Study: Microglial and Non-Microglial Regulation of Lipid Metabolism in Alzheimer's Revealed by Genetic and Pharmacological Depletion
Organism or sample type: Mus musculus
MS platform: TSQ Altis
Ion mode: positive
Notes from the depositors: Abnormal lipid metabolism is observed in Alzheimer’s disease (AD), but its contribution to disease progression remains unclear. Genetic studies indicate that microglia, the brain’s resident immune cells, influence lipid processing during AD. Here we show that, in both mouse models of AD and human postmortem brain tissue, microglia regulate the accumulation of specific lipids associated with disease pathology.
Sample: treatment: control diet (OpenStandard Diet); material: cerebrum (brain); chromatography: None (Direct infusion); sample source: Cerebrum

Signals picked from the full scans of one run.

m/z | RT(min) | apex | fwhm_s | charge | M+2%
606.4 | 6.43 | 1.6e5 | 19 | - | -
887.6 | 6.43 | 1.6e5 | 19 | - | -
857.9 | 6.43 | 1.5e5 | 10 | - | -
976.5 | 6.43 | 1.4e5 | 25 | 1 | -
940.7 | 6.43 | 1.4e5 | 25 | - | -
889.7 | 6.43 | 1.3e5 | 6 | - | -
989.7 | 6.43 | 1.3e5 | 12 | - | -
925.1 | 6.43 | 1.2e5 | 12 | - | -
929.9 | 6.43 | 1.2e5 | 6 | - | -
666.4 | 6.43 | 1.2e5 | 11 | - | -
922.1 | 6.43 | 1.0e5 | 7 | - | -
965.4 | 6.44 | 1.8e5 | 10 | 1 | -
613.3 | 6.44 | 1.8e5 | 6 | - | -
892.7 | 6.44 | 1.7e5 | 20 | - | -
886.9 | 6.44 | 1.6e5 | 7 | - | -
910.4 | 6.44 | 1.5e5 | 19 | - | -
672.3 | 6.44 | 1.5e5 | 8 | - | -
954.3 | 6.44 | 1.2e5 | 14 | - | -
728.9 | 6.45 | 1.8e5 | 10 | - | -
717.5 | 6.45 | 1.7e5 | 26 | - | -
881.1 | 6.45 | 1.6e5 | 17 | - | -
982.8 | 6.45 | 1.5e5 | 22 | 1 | -
903.7 | 6.45 | 1.5e5 | 12 | - | -
656.9 | 6.45 | 1.4e5 | 10 | - | -
996.1 | 6.45 | 1.3e5 | 25 | - | -
994.7 | 6.45 | 1.3e5 | 12 | - | -
958.9 | 6.45 | 1.3e5 | 16 | - | -
627.1 | 6.45 | 1.2e5 | 15 | - | -
979.2 | 6.45 | 9.6e4 | 8 | - | -
688.1 | 6.47 | 1.8e5 | 19 | - | -
618.6 | 6.47 | 1.8e5 | 14 | - | -
941.6 | 6.47 | 1.7e5 | 24 | 1 | -
611.8 | 6.47 | 1.6e5 | 6 | - | -
952.5 | 6.47 | 1.6e5 | 6 | - | -
908.4 | 6.47 | 1.6e5 | 10 | - | -
642.9 | 6.47 | 1.5e5 | 10 | - | -
644.9 | 6.47 | 1.4e5 | 6 | - | -
970.9 | 6.47 | 1.3e5 | 21 | - | -
646.3 | 6.47 | 1.1e5 | 14 | - | -
987.2 | 6.47 | 1.1e5 | 6 | - | -
982.0 | 6.47 | 1.0e5 | 6 | - | -
636.5 | 6.48 | 1.8e5 | 8 | - | -
643.4 | 6.48 | 1.7e5 | 25 | - | -
698.7 | 6.48 | 1.7e5 | 7 | - | -
910.7 | 6.48 | 1.6e5 | 13 | - | -
959.6 | 6.48 | 1.6e5 | 12 | - | -
950.7 | 6.48 | 1.6e5 | 8 | - | -
909.7 | 6.48 | 1.5e5 | 19 | - | -
616.6 | 6.48 | 1.4e5 | 30 | - | -
930.5 | 6.48 | 1.4e5 | 17 | - | -
975.5 | 6.48 | 1.4e5 | 22 | - | -
894.0 | 6.48 | 1.3e5 | 5 | - | -
658.6 | 6.48 | 1.3e5 | 9 | - | -
951.3 | 6.48 | 1.3e5 | 14 | - | -
907.1 | 6.48 | 1.2e5 | 8 | - | -
941.2 | 6.48 | 1.2e5 | 11 | - | -
932.0 | 6.48 | 1.1e5 | 3 | - | -
611.0 | 6.49 | 1.8e5 | 6 | - | -
847.1 | 6.49 | 1.8e5 | 5 | - | -
963.4 | 6.49 | 1.7e5 | 20 | - | -
718.1 | 6.49 | 1.7e5 | 10 | - | -
955.8 | 6.49 | 1.6e5 | 22 | - | -
977.0 | 6.49 | 1.6e5 | 25 | - | -
912.2 | 6.49 | 1.6e5 | 12 | - | -
704.6 | 6.49 | 1.6e5 | 12 | - | -
944.6 | 6.49 | 1.5e5 | 14 | - | -
705.9 | 6.49 | 1.5e5 | 6 | - | -
998.8 | 6.49 | 1.5e5 | 16 | - | -
935.7 | 6.49 | 1.4e5 | 18 | - | -
985.5 | 6.49 | 1.4e5 | 17 | - | -
918.7 | 6.49 | 1.4e5 | 9 | - | -
946.4 | 6.49 | 1.3e5 | 5 | - | -
968.9 | 6.49 | 1.3e5 | 14 | - | -
961.3 | 6.49 | 1.2e5 | 10 | - | -
686.1 | 6.49 | 1.1e5 | 14 | - | -
928.3 | 6.49 | 1.1e5 | 7 | - | -
891.0 | 6.49 | 1.1e5 | 4 | - | -
667.1 | 6.51 | 1.8e5 | 6 | - | -
649.0 | 6.51 | 1.7e5 | 7 | 1 | -
929.2 | 6.51 | 1.3e5 | 14 | - | -
634.2 | 6.51 | 9.2e4 | 5 | - | -
946.0 | 6.55 | 8.1e4 | 6 | - | -
625.8 | 6.56 | 8.8e4 | 4 | - | -
938.3 | 6.56 | 7.6e4 | 5 | - | -
996.1 | 6.57 | 8.9e4 | 6 | - | -
653.9 | 6.59 | 1.7e5 | 7 | - | -
896.9 | 6.59 | 1.4e5 | 19 | - | -
744.2 | 6.59 | 1.3e5 | 6 | - | -
647.1 | 6.59 | 9.1e4 | 3 | - | -
856.2 | 6.59 | 8.8e4 | 8 | - | -
720.8 | 6.59 | 8.4e4 | 14 | - | -
730.1 | 6.61 | 1.6e5 | 6 | - | -
882.1 | 6.61 | 1.2e5 | 6 | - | -
906.1 | 6.61 | 8.8e4 | 6 | - | -
929.1 | 6.61 | 7.7e4 | 7 | - | -
967.2 | 6.61 | 7.5e4 | 8 | - | -
990.9 | 6.61 | 6.2e4 | 11 | - | -
892.6 | 6.63 | 1.6e5 | 9 | - | -
970.3 | 6.63 | 1.6e5 | 6 | - | -
875.6 | 6.63 | 1.6e5 | 8 | - | -
893.7 | 6.63 | 1.6e5 | 5 | - | -
942.4 | 6.63 | 1.5e5 | 5 | - | -
873.5 | 6.63 | 1.5e5 | 14 | - | -
908.6 | 6.63 | 1.5e5 | 6 | - | -
824.1 | 6.63 | 1.4e5 | 8 | - | -
902.7 | 6.63 | 1.4e5 | 9 | - | -
869.3 | 6.63 | 1.4e5 | 9 | - | -
945.5 | 6.63 | 1.3e5 | 6 | - | -
949.6 | 6.63 | 1.3e5 | 6 | - | -
965.0 | 6.63 | 1.3e5 | 6 | - | -
889.8 | 6.63 | 1.2e5 | 8 | 1 | -
976.8 | 6.63 | 1.2e5 | 3 | - | -
973.7 | 6.63 | 1.1e5 | 17 | - | -
926.0 | 6.63 | 1.1e5 | 5 | 1 | -
960.6 | 6.63 | 1.0e5 | 17 | - | -
989.3 | 6.63 | 9.5e4 | 11 | - | -
868.6 | 6.64 | 1.8e5 | 6 | - | -
917.5 | 6.64 | 1.8e5 | 6 | - | -
652.1 | 6.64 | 1.7e5 | 6 | - | -
912.6 | 6.64 | 1.7e5 | 6 | - | -
865.6 | 6.64 | 1.7e5 | 6 | - | -
952.8 | 6.64 | 1.6e5 | 5 | - | -
859.1 | 6.64 | 1.6e5 | 6 | 1 | -
992.8 | 6.64 | 1.5e5 | 36 | - | -
938.7 | 6.64 | 1.4e5 | 4 | - | -
700.9 | 6.64 | 1.4e5 | 6 | - | -
931.1 | 6.64 | 1.4e5 | 7 | - | -
935.2 | 6.64 | 1.3e5 | 7 | - | -
609.8 | 6.64 | 1.3e5 | 6 | - | -
921.7 | 6.64 | 1.3e5 | 3 | 1 | -
974.9 | 6.64 | 1.2e5 | 6 | - | -
907.8 | 6.64 | 1.2e5 | 6 | - | -
641.2 | 6.64 | 1.2e5 | 14 | - | -
893.2 | 6.64 | 1.2e5 | 12 | - | -
715.0 | 6.64 | 1.2e5 | 7 | - | -
891.9 | 6.64 | 1.2e5 | 5 | - | -
996.6 | 6.64 | 1.1e5 | 6 | - | -
982.2 | 6.64 | 1.1e5 | 10 | - | -
959.2 | 6.64 | 1.1e5 | 13 | - | -
714.2 | 6.64 | 1.0e5 | 10 | - | -
981.2 | 6.64 | 1.0e5 | 10 | - | -
863.9 | 6.64 | 9.4e4 | 6 | - | -
678.7 | 6.64 | 9.2e4 | 6 | - | -
641.9 | 6.64 | 8.4e4 | 11 | - | -
910.3 | 6.64 | 7.8e4 | 13 | - | -
601.9 | 6.65 | 1.5e5 | 6 | - | -
687.7 | 6.65 | 1.5e5 | 6 | - | -
608.3 | 6.65 | 1.4e5 | 5 | - | -
858.1 | 6.65 | 1.2e5 | 10 | - | -
610.6 | 6.65 | 1.1e5 | 10 | - | -
905.2 | 6.65 | 9.1e4 | 6 | - | -
921.1 | 6.65 | 7.1e4 | 6 | - | -
939.3 | 6.68 | 7.1e4 | 6 | - | -
669.2 | 6.69 | 9.7e4 | 7 | - | -
665.9 | 6.71 | 7.5e4 | 5 | - | -
918.1 | 6.71 | 7.5e4 | 8 | - | -
964.0 | 6.71 | 7.4e4 | 7 | - | -
970.7 | 6.71 | 7.0e4 | 6 | - | -
935.1 | 6.72 | 7.4e4 | 7 | - | -
903.9 | 6.73 | 9.6e4 | 4 | - | -
940.2 | 6.73 | 9.6e4 | 4 | - | -
918.9 | 6.73 | 8.3e4 | 5 | - | -
722.0 | 6.75 | 1.5e5 | 7 | - | -
868.1 | 6.75 | 8.8e4 | 10 | - | -
913.2 | 6.75 | 8.2e4 | 7 | - | -
894.1 | 6.75 | 5.9e4 | 6 | - | -
688.8 | 6.76 | 1.3e5 | 7 | - | -
628.8 | 6.76 | 8.3e4 | 10 | - | -
875.0 | 6.76 | 7.4e4 | 7 | - | -
838.0 | 6.77 | 1.5e5 | 7 | - | -
617.0 | 6.77 | 1.2e5 | 5 | - | -
980.1 | 6.77 | 8.4e4 | 6 | - | -
663.9 | 6.77 | 7.3e4 | 6 | - | -
612.1 | 6.79 | 9.2e4 | 8 | - | -
938.3 | 6.79 | 6.6e4 | 9 | - | -
905.2 | 6.80 | 5.5e4 | 6 | - | -
714.9 | 6.81 | 9.1e4 | 7 | - | -
879.3 | 6.83 | 1.1e5 | 6 | - | -
928.2 | 6.83 | 8.4e4 | 5 | - | -
934.1 | 6.83 | 6.7e4 | 10 | - | -
952.3 | 6.84 | 1.1e5 | 21 | - | -
646.5 | 6.85 | 1.4e5 | 144 | - | -
907.5 | 6.85 | 1.4e5 | 138 | - | -
964.8 | 6.85 | 1.1e5 | 7 | - | -
941.1 | 6.85 | 1.0e5 | 10 | - | -
950.1 | 6.85 | 1.0e5 | 4 | 1 | -
982.4 | 6.85 | 9.1e4 | 6 | - | -
714.5 | 6.87 | 1.9e5 | 133 | - | -
729.6 | 6.87 | 1.8e5 | 10 | - | -
649.4 | 6.87 | 1.7e5 | 134 | - | -
909.5 | 6.87 | 1.6e5 | 9 | - | -
607.4 | 6.87 | 1.6e5 | 146 | - | -
923.4 | 6.87 | 1.5e5 | 134 | - | -
939.4 | 6.87 | 1.5e5 | 6 | - | -
656.5 | 6.87 | 1.4e5 | 140 | - | -
953.2 | 6.87 | 1.4e5 | 10 | 1 | -
958.3 | 6.87 | 1.3e5 | 7 | - | -
635.9 | 6.87 | 1.2e5 | 5 | - | -
905.6 | 6.87 | 1.2e5 | 4 | - | -
977.2 | 6.87 | 1.1e5 | 6 | - | -
